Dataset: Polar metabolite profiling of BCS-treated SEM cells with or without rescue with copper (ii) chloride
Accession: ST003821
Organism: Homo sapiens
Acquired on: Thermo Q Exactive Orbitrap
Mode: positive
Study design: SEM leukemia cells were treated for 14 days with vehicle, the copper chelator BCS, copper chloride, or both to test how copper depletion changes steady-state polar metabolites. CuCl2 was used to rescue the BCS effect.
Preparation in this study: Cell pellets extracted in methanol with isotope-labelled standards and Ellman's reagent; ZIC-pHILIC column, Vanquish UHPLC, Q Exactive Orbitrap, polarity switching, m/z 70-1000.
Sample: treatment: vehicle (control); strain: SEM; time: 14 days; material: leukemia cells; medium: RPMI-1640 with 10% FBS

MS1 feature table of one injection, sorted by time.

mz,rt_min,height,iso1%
193.002,0.18,1.4e5,-
339.310,0.81,7.2e4,-
146.980,1.12,2.6e5,-
199.217,1.27,7.2e4,-
182.190,1.42,1.3e5,-
884.537,1.70,7.5e5,85
367.004,1.70,1.7e5,-
339.288,1.73,4.8e5,-
280.263,1.73,4.3e5,-
909.542,1.73,2.0e5,-
812.540,1.75,7.3e5,61
930.603,1.75,7.2e5,55
603.534,1.75,6.6e5,-
901.339,1.75,6.1e5,-
395.365,1.75,5.3e5,-
397.345,1.75,5.0e5,-
928.587,1.75,4.3e5,-
100.509,1.75,3.3e5,-
876.553,1.75,3.0e5,-
865.571,1.75,3.0e5,75
864.565,1.75,2.4e5,-
381.350,1.75,1.6e5,-
810.523,1.75,1.3e5,-
658.289,1.78,6.4e5,-
638.568,1.78,5.9e5,45
691.308,1.78,4.8e5,-
87.839,1.78,3.8e5,-
686.565,1.78,3.8e5,-
536.504,1.78,3.8e5,-
658.538,1.78,3.3e5,-
943.413,1.78,2.8e5,-
863.556,1.78,2.4e5,-
341.304,1.78,1.9e5,-
87.950,1.78,1.7e5,-
89.841,1.80,8.1e5,-
518.368,1.80,7.9e5,-
612.551,1.80,7.0e5,38
774.536,1.80,6.6e5,55
742.533,1.80,6.3e5,60
84.507,1.80,6.2e5,-
740.518,1.80,6.1e5,56
520.508,1.80,6.0e5,-
87.734,1.80,5.9e5,-
610.179,1.80,4.8e5,-
313.273,1.80,4.6e5,-
190.050,1.80,4.5e5,-
610.536,1.80,3.9e5,-
640.583,1.80,3.4e5,-
85.394,1.80,3.3e5,-
672.270,1.80,3.1e5,-
637.301,1.80,2.8e5,-
870.988,1.83,8.3e5,-
462.965,1.83,7.9e5,-
758.214,1.83,7.2e5,61
820.579,1.83,6.6e5,-
466.174,1.83,6.4e5,-
89.618,1.83,5.9e5,-
92.508,1.83,5.9e5,-
378.967,1.83,5.4e5,-
866.032,1.83,5.3e5,-
824.610,1.83,5.2e5,-
716.518,1.83,4.9e5,43
778.530,1.83,4.8e5,-
702.536,1.83,4.4e5,-
864.636,1.83,4.3e5,-
86.951,1.83,4.2e5,-
92.620,1.83,3.3e5,-
690.502,1.83,3.3e5,-
89.729,1.83,2.7e5,-
83.616,1.83,2.1e5,-
92.732,1.85,7.4e5,-
463.363,1.85,7.1e5,-
87.175,1.85,7.1e5,-
399.248,1.85,7.0e5,-
664.454,1.85,6.2e5,-
742.570,1.85,5.9e5,-
764.550,1.85,5.9e5,60
90.177,1.85,5.4e5,-
125.000,1.85,5.0e5,-
89.953,1.85,5.0e5,-
81.393,1.85,5.0e5,-
878.563,1.85,5.0e5,54
90.290,1.85,4.5e5,-
82.951,1.85,4.2e5,-
738.538,1.85,4.1e5,-
354.335,1.85,4.0e5,-
818.635,1.85,3.7e5,-
81.618,1.85,3.7e5,-
82.955,1.85,3.6e5,-
826.625,1.85,3.6e5,-
438.970,1.85,3.6e5,-
884.607,1.85,3.4e5,-
92.956,1.85,2.8e5,-
728.553,1.85,2.6e5,-
730.569,1.88,8.1e5,-
754.528,1.88,6.8e5,-
822.594,1.88,6.7e5,44
352.320,1.88,5.3e5,-
714.537,1.88,4.0e5,-
818.564,1.88,4.0e5,-
85.842,1.88,3.0e5,-
79.840,1.88,2.7e5,-
86.066,1.88,2.7e5,-
81.617,1.88,2.6e5,-
678.499,1.90,7.7e5,-
295.189,1.90,6.3e5,-
387.192,1.90,5.8e5,-
293.174,1.90,5.8e5,-
678.464,1.90,5.6e5,-
267.195,1.90,5.6e5,-
477.378,1.90,5.6e5,-
255.122,1.90,4.8e5,-
676.447,1.90,4.7e5,-
297.241,1.90,4.5e5,-
782.595,1.90,4.4e5,-
556.301,1.90,4.3e5,-
449.147,1.90,3.2e5,-
87.846,1.90,2.8e5,-
448.232,1.90,2.6e5,-
842.653,1.92,6.7e5,50
295.226,1.92,6.5e5,-
159.065,1.92,5.3e5,-
307.226,1.92,5.0e5,-
293.210,1.92,4.8e5,-
209.117,1.92,4.8e5,-
307.190,1.92,4.4e5,-
221.117,1.92,4.4e5,-
277.216,1.92,4.0e5,-
251.164,1.92,3.6e5,-
502.040,1.92,3.0e5,-
865.640,1.92,2.6e5,-
281.174,1.95,7.0e5,-
305.210,1.95,6.4e5,-
233.153,1.95,6.3e5,-
664.524,1.95,6.0e5,-
549.978,1.95,6.0e5,-
345.205,1.95,5.9e5,-
554.285,1.95,5.5e5,-
278.094,1.95,5.2e5,-
351.215,1.95,4.9e5,-
305.247,1.95,4.8e5,-
235.169,1.95,4.7e5,-
501.115,1.95,4.6e5,-
237.112,1.95,4.5e5,-
306.125,1.95,4.2e5,-
309.205,1.95,4.1e5,-
195.138,1.95,3.9e5,-
282.206,1.95,3.5e5,-
275.200,1.95,3.2e5,-
294.205,1.95,3.0e5,-
211.180,1.95,2.5e5,-
749.615,1.97,7.7e5,-
689.553,1.97,6.8e5,-
209.154,1.97,6.7e5,-
209.060,1.97,6.5e5,-
764.596,1.97,5.7e5,-
337.236,1.97,5.7e5,-
101.060,1.97,5.5e5,-
321.205,1.97,5.4e5,-
811.662,1.97,5.2e5,-
291.195,1.97,5.2e5,-
258.148,1.97,5.1e5,-
279.231,1.97,5.1e5,-
349.200,1.97,4.6e5,-
218.139,1.97,4.3e5,-
731.572,1.97,4.2e5,-
233.174,1.97,4.1e5,-
717.586,1.97,4.1e5,-
269.211,1.97,4.0e5,-
251.200,1.97,3.5e5,-
424.025,1.97,3.5e5,-
193.122,1.97,3.2e5,-
237.185,1.97,3.0e5,-
353.231,1.97,2.5e5,-
117.091,2.00,7.0e5,-
123.080,2.00,6.7e5,-
263.164,2.00,6.7e5,-
731.601,2.00,6.0e5,-
249.185,2.00,5.5e5,-
243.183,2.00,5.5e5,-
303.195,2.00,5.3e5,-
323.220,2.00,5.1e5,-
255.159,2.00,4.9e5,-
269.138,2.00,4.4e5,-
287.200,2.00,4.4e5,-
368.241,2.00,4.1e5,-
841.641,2.00,4.1e5,-
311.221,2.00,4.0e5,-
133.101,2.00,3.7e5,-
78.285,2.00,3.4e5,-
256.154,2.00,3.4e5,-
121.101,2.00,3.2e5,-
199.169,2.00,3.0e5,-
301.179,2.00,2.9e5,-
507.200,2.00,2.8e5,-
185.117,2.00,2.6e5,-
870.686,2.00,2.6e5,-
261.185,2.00,2.5e5,-
327.158,2.00,2.5e5,-
866.655,2.00,2.5e5,-
151.112,2.00,2.2e5,-
191.164,2.02,8.3e5,-
193.159,2.02,7.5e5,-
192.138,2.02,6.8e5,-
211.169,2.02,6.6e5,-
219.174,2.02,6.4e5,-
219.101,2.02,5.2e5,-
302.211,2.02,5.0e5,-
175.148,2.02,4.9e5,-
277.179,2.02,4.6e5,-
347.184,2.02,4.6e5,-
352.247,2.02,4.2e5,-
326.253,2.02,4.0e5,-
466.327,2.02,3.7e5,-
329.137,2.02,3.6e5,-
285.184,2.02,3.4e5,-
287.164,2.02,3.1e5,-
487.098,2.02,2.5e5,-
337.200,2.02,2.2e5,-
330.336,2.05,5.6e5,-
482.323,2.05,4.7e5,-
285.220,2.05,3.5e5,-
199.180,2.05,3.2e5,-
119.085,2.05,3.1e5,-
173.081,2.05,2.9e5,-
272.222,2.05,2.4e5,-
352.131,2.07,7.8e5,-
510.391,2.07,7.4e5,-
114.037,2.07,5.9e5,-
214.180,2.07,5.6e5,-
574.262,2.07,4.7e5,-
207.159,2.07,4.7e5,-
588.242,2.07,4.4e5,-
313.179,2.07,4.1e5,-
91.054,2.07,3.8e5,-
295.210,2.07,3.7e5,-
153.091,2.07,3.5e5,-
537.212,2.07,3.4e5,-
608.388,2.07,2.9e5,-
397.163,2.07,2.9e5,-
480.344,2.07,2.7e5,-
283.164,2.07,2.7e5,-
972.727,2.07,2.7e5,-
139.112,2.07,2.6e5,-
200.165,2.07,2.3e5,-
553.208,2.07,1.6e5,-
473.082,2.09,6.2e5,-
331.153,2.09,5.5e5,-
259.169,2.09,3.9e5,-
241.170,2.09,3.7e5,-
252.060,2.09,3.6e5,-
220.133,2.09,3.4e5,-
139.075,2.09,3.0e5,-
207.138,2.09,2.5e5,-
115.075,2.09,2.2e5,-
141.091,2.09,2.0e5,-
348.273,2.12,4.7e5,-
169.086,2.12,3.9e5,-
564.356,2.12,3.7e5,-
433.195,2.12,3.6e5,-
318.205,2.12,3.5e5,-
175.075,2.12,3.4e5,-
373.127,2.12,3.0e5,-
312.114,2.12,3.0e5,-
191.128,2.12,2.8e5,-
189.091,2.12,2.7e5,-
497.180,2.12,2.2e5,-
209.092,2.12,2.0e5,-
275.164,2.14,5.4e5,-
520.332,2.14,5.3e5,-
380.035,2.14,4.8e5,-
815.691,2.14,4.7e5,46
482.360,2.14,4.4e5,-
155.107,2.14,3.8e5,-
178.123,2.14,3.6e5,-
181.159,2.14,2.7e5,-
223.118,2.14,2.7e5,-
519.201,2.14,2.3e5,-
227.164,2.14,2.1e5,-
267.159,2.14,2.1e5,-
161.060,2.14,1.7e5,-
198.185,2.17,7.7e5,-
309.126,2.17,6.3e5,-
395.994,2.17,6.2e5,-
183.102,2.17,5.7e5,-
302.243,2.17,5.1e5,-
413.021,2.17,4.8e5,-
180.175,2.17,4.4e5,-
297.184,2.17,3.4e5,-
163.148,2.17,3.2e5,-
208.170,2.17,2.7e5,-
190.050,2.17,1.3e5,-
359.148,2.19,5.6e5,-
126.055,2.19,5.0e5,-
184.052,2.19,3.8e5,-
158.081,2.19,3.5e5,-
238.044,2.19,3.4e5,-
279.170,2.19,3.2e5,-
391.138,2.19,3.1e5,-
149.117,2.19,2.6e5,-
168.138,2.19,1.9e5,-
189.196,2.19,1.9e5,-
432.309,2.19,1.8e5,-
146.980,2.19,1.4e5,-
207.149,2.22,8.0e5,-
299.075,2.22,7.8e5,-
274.274,2.22,6.9e5,-
590.258,2.22,6.4e5,37
341.137,2.22,5.7e5,-
179.091,2.22,3.9e5,-
210.170,2.22,3.5e5,-
221.165,2.22,3.4e5,-
247.088,2.22,2.8e5,-
208.112,2.22,2.5e5,-
217.086,2.22,2.3e5,-
300.289,2.22,2.2e5,-
595.214,2.22,1.7e5,-
336.252,2.22,1.7e5,-
343.294,2.24,5.3e5,-
223.154,2.24,3.1e5,-
73.065,2.24,2.5e5,-
142.123,2.24,2.1e5,-
128.107,2.24,1.9e5,-
271.096,2.27,7.8e5,-
266.222,2.27,6.0e5,-
208.133,2.27,5.6e5,-
230.175,2.27,5.4e5,-
152.128,2.27,5.2e5,-
213.123,2.27,4.2e5,-
347.111,2.27,4.0e5,-
327.200,2.27,3.9e5,-
257.065,2.27,3.4e5,-
180.102,2.27,3.2e5,-
165.112,2.27,2.8e5,-
165.102,2.27,2.4e5,-
343.116,2.27,1.5e5,-
249.134,2.29,8.0e5,-
516.008,2.29,6.5e5,-
184.060,2.29,5.9e5,-
481.184,2.29,5.7e5,-
319.117,2.29,5.6e5,-
451.062,2.29,4.2e5,-
518.004,2.29,3.2e5,-
370.014,2.29,3.2e5,-
131.049,2.29,3.0e5,-
219.057,2.29,2.9e5,-
345.132,2.29,2.8e5,-
144.138,2.29,2.7e5,-
354.238,2.29,2.6e5,-
362.252,2.29,2.4e5,-
367.209,2.29,1.9e5,-
177.055,2.29,1.8e5,-
198.112,2.29,1.6e5,-
215.128,2.29,1.5e5,-
126.091,2.29,1.5e5,-
400.242,2.32,6.4e5,-
179.128,2.32,5.4e5,-
313.967,2.32,4.8e5,-
295.164,2.32,4.5e5,-
227.103,2.32,3.8e5,-
152.107,2.32,3.6e5,-
194.118,2.32,3.6e5,-
485.083,2.32,3.5e5,-
216.123,2.32,3.4e5,-
237.160,2.32,3.3e5,-
170.117,2.32,3.1e5,-
280.100,2.32,3.0e5,-
156.138,2.32,2.6e5,-
179.070,2.32,2.5e5,-
193.134,2.32,2.5e5,-
241.154,2.32,2.1e5,-
123.092,2.32,2.1e5,-
136.076,2.32,2.0e5,-
158.117,2.32,1.9e5,-
143.107,2.32,1.8e5,-
156.102,2.32,1.8e5,-
154.123,2.32,1.7e5,-
140.107,2.32,1.7e5,-
151.039,2.32,1.6e5,-
313.176,2.32,1.5e5,-
200.128,2.32,1.5e5,-
181.086,2.32,1.4e5,-
151.087,2.34,8.3e5,-
174.149,2.34,8.0e5,-
198.149,2.34,7.5e5,-
227.128,2.34,6.0e5,-
167.107,2.34,5.6e5,-
404.074,2.34,5.2e5,-
308.069,2.34,5.0e5,-
196.097,2.34,4.8e5,-
241.082,2.34,3.8e5,-
177.066,2.34,3.6e5,-
341.169,2.34,3.4e5,-
197.092,2.34,3.2e5,-
304.109,2.34,3.1e5,-
125.107,2.34,2.7e5,-
315.010,2.34,2.5e5,-
185.117,2.34,2.4e5,-
129.102,2.34,2.1e5,-
136.039,2.34,2.1e5,-
